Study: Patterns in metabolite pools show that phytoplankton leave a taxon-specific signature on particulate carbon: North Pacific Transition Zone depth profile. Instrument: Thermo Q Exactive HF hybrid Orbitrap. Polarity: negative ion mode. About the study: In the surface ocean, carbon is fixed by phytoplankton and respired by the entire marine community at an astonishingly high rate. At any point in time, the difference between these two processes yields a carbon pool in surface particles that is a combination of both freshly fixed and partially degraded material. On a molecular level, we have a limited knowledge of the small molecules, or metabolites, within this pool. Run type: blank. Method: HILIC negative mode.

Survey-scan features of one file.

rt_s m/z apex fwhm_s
605 185.069 9.6e4 7
605 128.034 5.8e4 23
605 152.035 5.4e4 12
605 79.956 4.6e4 7
606 194.804 1.3e5 42
606 179.035 5.7e4 9
606 256.237 5.6e4 8
606 308.086 5.1e4 8
607 272.109 6.0e4 7
608 306.089 7.4e4 7
608 180.840 4.4e4 7
609 270.112 1.4e5 8
610 245.044 5.9e4 15
611 107.035 4.1e5 7
611 145.051 2.4e5 7
611 131.036 1.4e5 7
611 148.051 1.1e5 17
611 171.067 1.0e5 7
611 93.008 7.9e4 9
611 82.029 7.6e4 6
611 68.013 7.3e4 11
611 65.997 6.2e4 8
611 111.019 6.1e4 8
611 86.024 4.5e4 16
611 125.035 4.0e4 17
611 198.078 3.9e4 4
611 110.024 3.4e4 7
611 151.039 2.9e4 7
612 123.948 7.3e4 10
612 105.045 5.2e4 4
612 284.268 3.6e4 22
613 177.040 7.6e4 11
613 147.067 6.6e4 11
613 175.062 4.3e4 6
613 144.056 3.9e4 7
613 116.024 3.7e4 10
613 150.067 3.7e4 18
613 152.002 3.5e4 16
614 208.935 2.3e5 4
614 92.024 1.7e5 7
614 180.859 1.1e5 7
614 130.040 1.1e5 8
614 122.035 1.1e5 7
614 61.017 1.0e5 6
614 257.940 6.0e4 17
614 181.071 5.5e4 15
614 189.078 5.2e4 5
614 121.040 4.6e4 17
614 417.181 3.9e4 22
615 61.004 4.0e4 11
615 171.139 3.7e4 10
616 60.983 2.3e5 8
616 219.046 1.8e5 16
616 197.068 5.9e4 18
616 143.045 4.9e4 9
616 81.045 4.6e4 7
616 129.055 4.5e4 17
617 60.870 1.2e5 4
617 105.018 7.7e4 10
617 96.951 6.3e4 40
617 253.093 4.8e4 6
617 218.052 4.8e4 13
617 215.056 3.6e4 16
619 217.048 4.8e5 18
619 87.972 4.2e5 11
619 155.011 1.0e5 8
619 61.027 7.5e4 19
619 108.901 3.5e4 24
619 184.062 2.4e4 10
619 172.062 2.3e4 10
620 118.903 9.2e4 49
620 175.062 3.7e4 13
620 129.091 3.5e4 9
620 152.035 2.7e4 17
621 283.131 9.5e4 6
621 328.124 4.3e4 7
621 198.060 2.3e4 6
622 99.008 5.3e4 18
622 96.723 4.4e4 6
622 162.067 3.0e4 8
622 123.055 2.9e4 6
622 105.045 2.8e4 9
623 123.948 2.0e5 9
623 143.071 2.5e4 9
624 187.061 1.5e5 10
625 227.543 4.5e4 23
625 78.958 2.8e4 16
625 158.911 2.8e4 9
625 177.078 2.1e4 10
627 60.983 1.2e5 8
627 180.989 3.4e4 19
627 85.028 2.3e4 9
627 88.987 1.7e4 9
628 185.045 7.3e4 26
628 98.947 2.4e4 6
628 194.988 2.2e4 9
629 287.125 5.4e4 13
629 160.028 4.4e4 10
629 65.997 3.7e4 11
629 223.019 2.6e4 18
629 111.019 1.8e4 6
630 80.974 3.1e5 37
630 166.833 1.9e5 8
630 82.971 1.7e5 52
630 95.985 2.9e4 20
630 226.054 2.0e4 6
630 168.030 1.8e4 7
631 114.935 4.1e5 15
632 323.102 4.6e4 8
632 108.937 1.9e4 5
632 355.838 1.8e4 14
633 221.022 5.6e4 29
633 407.001 3.1e4 4
633 147.029 2.2e4 17
634 265.120 6.1e4 12
634 692.672 3.3e4 6
634 158.911 2.2e4 18
634 119.034 2.1e4 6
635 152.995 1.1e5 6
635 309.110 1.5e4 6
636 291.210 4.9e4 24
636 162.982 3.2e4 31
637 283.131 1.1e5 11
637 363.097 7.6e4 11
637 61.001 4.9e4 12
637 321.239 2.8e4 31
637 239.140 2.3e4 13
637 99.220 2.0e4 7
638 167.013 8.3e4 19
638 365.094 3.3e4 6
638 137.024 2.0e4 7
638 233.155 1.8e4 25
639 186.078 2.6e4 7
639 151.039 2.2e4 6
640 149.045 5.8e4 8
640 520.986 1.6e4 7
641 154.017 4.2e5 10
641 113.988 2.3e4 18
641 514.661 2.2e4 13
641 180.859 2.1e4 8
641 286.953 1.8e4 12
642 200.931 2.6e4 13
642 511.999 2.3e4 20
642 147.067 3.1e4 7
642 462.491 2.1e4 14
643 641.665 3.5e4 16
643 260.078 3.4e4 7
643 71.013 3.2e4 18
643 650.499 3.1e4 25
643 642.332 2.9e4 9
643 553.991 2.7e4 11
643 479.993 2.5e4 12
643 415.978 2.5e4 6
644 115.003 9.9e4 9
644 759.501 4.1e4 12
644 733.998 3.2e4 9
644 802.672 3.2e4 12
644 754.508 2.4e4 9
644 764.674 2.4e4 7
644 410.652 1.8e4 9
644 198.934 1.5e4 4
644 72.930 1.2e4 7
645 594.500 8.8e4 17
645 500.323 7.6e4 13
645 406.991 5.6e4 13
645 659.332 4.9e4 15
645 758.503 4.8e4 19
645 675.003 4.7e4 13
645 480.658 3.8e4 7
645 840.670 3.7e4 8
645 588.660 3.3e4 6
645 733.330 2.9e4 10
645 463.490 2.8e4 8
645 235.947 2.5e4 13
645 490.989 2.0e4 10
645 61.017 2.0e4 8
645 749.667 1.7e4 7
646 160.841 2.7e5 4
646 162.838 2.5e5 4
646 286.107 1.9e5 11
646 197.808 1.4e5 5
646 195.811 1.4e5 6
646 236.114 1.1e5 11
646 307.974 7.9e4 18
646 600.492 7.5e4 13
646 199.805 6.6e4 6
646 517.325 6.5e4 8
646 445.323 5.4e4 9
646 757.504 5.4e4 18
646 143.969 4.0e4 18
646 652.496 3.5e4 13
646 357.482 3.4e4 13
646 677.666 3.4e4 11
646 440.483 3.2e4 10
646 730.669 3.0e4 11
646 657.335 2.8e4 11
646 648.501 2.6e4 13
646 680.995 2.4e4 7
646 841.336 2.2e4 11
646 150.001 2.1e4 18
